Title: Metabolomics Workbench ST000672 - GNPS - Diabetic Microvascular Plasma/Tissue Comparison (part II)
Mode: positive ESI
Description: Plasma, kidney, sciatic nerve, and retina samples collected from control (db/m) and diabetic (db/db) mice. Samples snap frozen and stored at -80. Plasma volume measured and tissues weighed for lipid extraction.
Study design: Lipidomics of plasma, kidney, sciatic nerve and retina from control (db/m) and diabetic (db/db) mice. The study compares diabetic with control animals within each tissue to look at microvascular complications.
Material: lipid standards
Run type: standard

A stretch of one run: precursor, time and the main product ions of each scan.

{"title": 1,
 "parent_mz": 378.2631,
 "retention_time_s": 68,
 "Mz": [100.112, 257.968, 256.962, 83.088, 279.083, 318.029, 279.099, 55.061, 296.264, 98.979, 297.010, 257.924, 214.952, 281.247],
 "abundance": [999, 421, 373, 136, 93, 89, 75, 74, 66, 53, 40, 37, 34, 26]}

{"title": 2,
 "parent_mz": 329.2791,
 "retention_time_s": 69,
 "Mz": [329.282, 98.985, 284.224, 174.993, 252.997, 251.004, 176.990, 165.037, 292.969, 80.974, 311.247],
 "abundance": [999, 541, 330, 298, 266, 122, 63, 50, 33, 26, 17]}

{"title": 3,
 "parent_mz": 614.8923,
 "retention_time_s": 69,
 "Mz": [614.895, 254.246, 318.918, 255.254, 259.005, 93.012, 202.976, 320.938, 204.969, 552.852, 505.227, 410.933, 503.234, 208.954],
 "abundance": [999, 157, 135, 104, 100, 99, 78, 74, 69, 65, 62, 56, 54, 40]}

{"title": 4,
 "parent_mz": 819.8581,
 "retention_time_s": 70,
 "Mz": [802.830, 819.847, 392.914, 282.945, 484.914, 172.977, 374.949],
 "abundance": [999, 176, 133, 79, 68, 65, 30]}

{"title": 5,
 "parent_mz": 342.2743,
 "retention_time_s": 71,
 "Mz": [342.273, 59.063, 301.135, 301.151, 88.115, 240.995, 183.086, 239.237, 58.888, 301.070, 123.078],
 "abundance": [999, 726, 105, 72, 68, 51, 35, 31, 31, 29, 20]}

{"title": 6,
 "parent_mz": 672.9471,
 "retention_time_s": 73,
 "Mz": [672.949, 59.062, 274.276],
 "abundance": [999, 207, 82]}

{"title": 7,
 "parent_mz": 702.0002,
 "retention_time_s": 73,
 "Mz": [88.112, 702.010, 656.889, 272.255, 685.340, 425.324, 425.344, 415.767, 88.080, 227.199],
 "abundance": [999, 636, 163, 157, 125, 98, 33, 32, 30, 24]}

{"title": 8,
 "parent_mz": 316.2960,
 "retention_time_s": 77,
 "Mz": [59.063, 258.242, 256.960, 230.246, 88.111, 256.268, 299.126, 281.245, 299.265, 257.970, 238.259, 102.128, 298.260],
 "abundance": [999, 181, 128, 96, 69, 62, 60, 43, 33, 28, 27, 24, 22]}

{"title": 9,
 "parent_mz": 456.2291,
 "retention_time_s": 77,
 "Mz": [88.113, 456.224, 320.923, 438.973, 210.949, 318.919, 208.950, 98.984, 396.288, 88.078],
 "abundance": [999, 909, 491, 475, 138, 112, 90, 72, 45, 32]}

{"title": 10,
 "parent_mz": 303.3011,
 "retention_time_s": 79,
 "Mz": [240.233, 258.243, 286.238, 230.251, 268.227, 303.304, 72.047, 57.074, 199.026],
 "abundance": [999, 516, 361, 262, 82, 54, 37, 24, 23]}

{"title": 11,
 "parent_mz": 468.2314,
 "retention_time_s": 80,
 "Mz": [468.233, 100.114, 283.179, 133.090, 407.922, 389.893, 83.094],
 "abundance": [999, 355, 280, 112, 79, 26, 24]}

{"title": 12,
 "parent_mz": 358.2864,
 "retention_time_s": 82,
 "Mz": [358.287, 341.094, 256.964, 282.279, 100.077, 229.040, 88.113, 152.058, 309.213, 265.060, 100.112, 247.051, 215.030, 313.147],
 "abundance": [999, 908, 345, 343, 73, 51, 36, 35, 32, 29, 28, 28, 28, 25]}

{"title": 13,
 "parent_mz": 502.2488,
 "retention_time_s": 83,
 "Mz": [502.249, 485.346, 359.207, 446.179, 291.231, 133.084, 121.067, 253.070, 359.232, 325.127, 269.071, 247.206, 209.117, 165.096],
 "abundance": [999, 771, 265, 117, 99, 52, 50, 48, 44, 43, 39, 38, 31, 27]}

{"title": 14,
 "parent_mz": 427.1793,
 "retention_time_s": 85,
 "Mz": [59.064, 348.912, 323.027, 88.115, 262.913, 289.896, 172.864, 306.946, 304.947, 262.982, 366.938, 344.987, 100.122, 367.177],
 "abundance": [999, 330, 181, 166, 164, 143, 133, 133, 132, 123, 97, 94, 76, 48]}

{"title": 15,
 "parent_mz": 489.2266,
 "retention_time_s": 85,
 "Mz": [489.229, 472.329, 105.069, 119.048, 428.881, 407.085, 392.335, 369.179, 366.915, 229.080, 59.062, 165.091, 121.066, 360.208],
 "abundance": [999, 628, 224, 194, 184, 179, 132, 128, 128, 101, 68, 57, 49, 42]}

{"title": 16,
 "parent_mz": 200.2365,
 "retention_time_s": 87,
 "Mz": [98.976, 200.239, 140.002, 159.032, 54.989, 71.954, 158.999, 57.073],
 "abundance": [999, 358, 189, 146, 72, 47, 41, 32]}

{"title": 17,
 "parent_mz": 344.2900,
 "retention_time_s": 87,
 "Mz": [327.077, 327.009, 59.063, 98.984, 251.002, 174.994, 344.291, 153.069, 152.060, 88.114, 233.037, 215.029, 327.215, 286.238],
 "abundance": [999, 519, 290, 270, 246, 207, 134, 106, 79, 72, 51, 47, 45, 44]}

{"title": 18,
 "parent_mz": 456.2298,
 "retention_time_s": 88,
 "Mz": [88.113, 439.269, 169.029, 327.285, 327.296, 421.271, 327.318, 438.893],
 "abundance": [999, 176, 150, 142, 92, 86, 57, 22]}

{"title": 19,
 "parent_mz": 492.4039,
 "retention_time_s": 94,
 "Mz": [363.170, 475.302, 419.229, 102.128, 492.398, 251.049, 307.108, 411.093, 175.114, 475.214, 307.129, 325.270, 397.084, 201.112],
 "abundance": [999, 997, 610, 525, 415, 309, 216, 196, 118, 95, 77, 65, 62, 62]}

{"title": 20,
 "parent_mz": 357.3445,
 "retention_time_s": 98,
 "Mz": [88.113, 357.345, 227.126, 228.137, 268.268, 312.254, 316.191, 88.077, 237.008, 237.054, 100.115, 176.951],
 "abundance": [999, 180, 84, 73, 42, 40, 39, 34, 31, 28, 27, 26]}

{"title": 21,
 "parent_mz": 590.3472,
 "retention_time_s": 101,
 "Mz": [590.348, 510.431, 88.113, 493.406, 503.235, 530.223, 530.162, 573.408, 573.352, 133.088, 493.390, 530.186, 493.443, 283.173],
 "abundance": [999, 244, 242, 100, 48, 30, 27, 27, 18, 17, 14, 13, 13, 11]}

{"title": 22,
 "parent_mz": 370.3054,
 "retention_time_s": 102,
 "Mz": [370.304, 59.063, 227.129, 353.252, 88.112, 352.321, 267.276, 83.089, 100.112, 241.132, 101.106, 227.121],
 "abundance": [999, 608, 85, 36, 36, 36, 31, 26, 26, 20, 19, 19]}

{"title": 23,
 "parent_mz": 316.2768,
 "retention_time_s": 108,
 "Mz": [316.277, 240.269, 256.966, 58.068, 88.114, 281.246, 281.208, 257.248, 102.131, 195.970, 255.958, 100.110, 299.148, 98.978],
 "abundance": [999, 173, 42, 42, 27, 19, 12, 9, 9, 7, 7, 7, 6, 6]}

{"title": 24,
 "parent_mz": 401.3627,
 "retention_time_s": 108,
 "Mz": [300.289, 88.113, 401.363, 89.117, 341.094, 384.288, 281.175, 272.155, 59.063, 338.309, 296.957, 282.282, 281.193, 340.967],
 "abundance": [999, 976, 742, 347, 330, 196, 115, 111, 76, 76, 71, 46, 46, 46]}

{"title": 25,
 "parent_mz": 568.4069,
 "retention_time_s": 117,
 "Mz": [510.356, 568.408, 184.073, 492.344, 104.107],
 "abundance": [999, 135, 117, 69, 23]}

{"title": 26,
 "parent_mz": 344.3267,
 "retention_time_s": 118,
 "Mz": [327.079, 59.064, 344.326, 327.006, 174.991, 98.984, 250.999, 215.024, 327.205, 286.278, 88.114, 233.037, 251.043, 133.087],
 "abundance": [999, 827, 646, 349, 161, 140, 118, 99, 80, 69, 57, 32, 31, 22]}

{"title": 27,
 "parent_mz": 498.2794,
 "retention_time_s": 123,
 "Mz": [498.276, 88.113, 372.970, 457.333, 399.245, 463.120, 385.008, 344.937, 316.912, 481.414, 299.155, 481.394, 438.156, 403.033],
 "abundance": [999, 981, 611, 174, 163, 143, 101, 62, 59, 53, 42, 33, 25, 24]}

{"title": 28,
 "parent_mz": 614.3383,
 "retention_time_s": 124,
 "Mz": [614.338, 532.337, 473.262, 451.217, 554.314, 511.223, 104.109, 262.084, 552.294, 262.073, 301.294],
 "abundance": [999, 840, 318, 209, 90, 46, 29, 27, 19, 18, 18]}

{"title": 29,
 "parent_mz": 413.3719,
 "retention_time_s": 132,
 "Mz": [100.114, 295.192, 301.145, 371.135, 328.079, 329.081, 353.234, 88.115, 83.088, 326.209, 101.119, 59.064, 255.132, 370.114],
 "abundance": [999, 293, 276, 190, 178, 170, 151, 143, 111, 97, 54, 48, 43, 34]}

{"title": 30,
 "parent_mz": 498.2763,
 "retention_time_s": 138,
 "Mz": [498.277, 88.114, 372.971, 316.907, 344.940, 496.685, 385.008],
 "abundance": [999, 717, 118, 33, 29, 20, 16]}
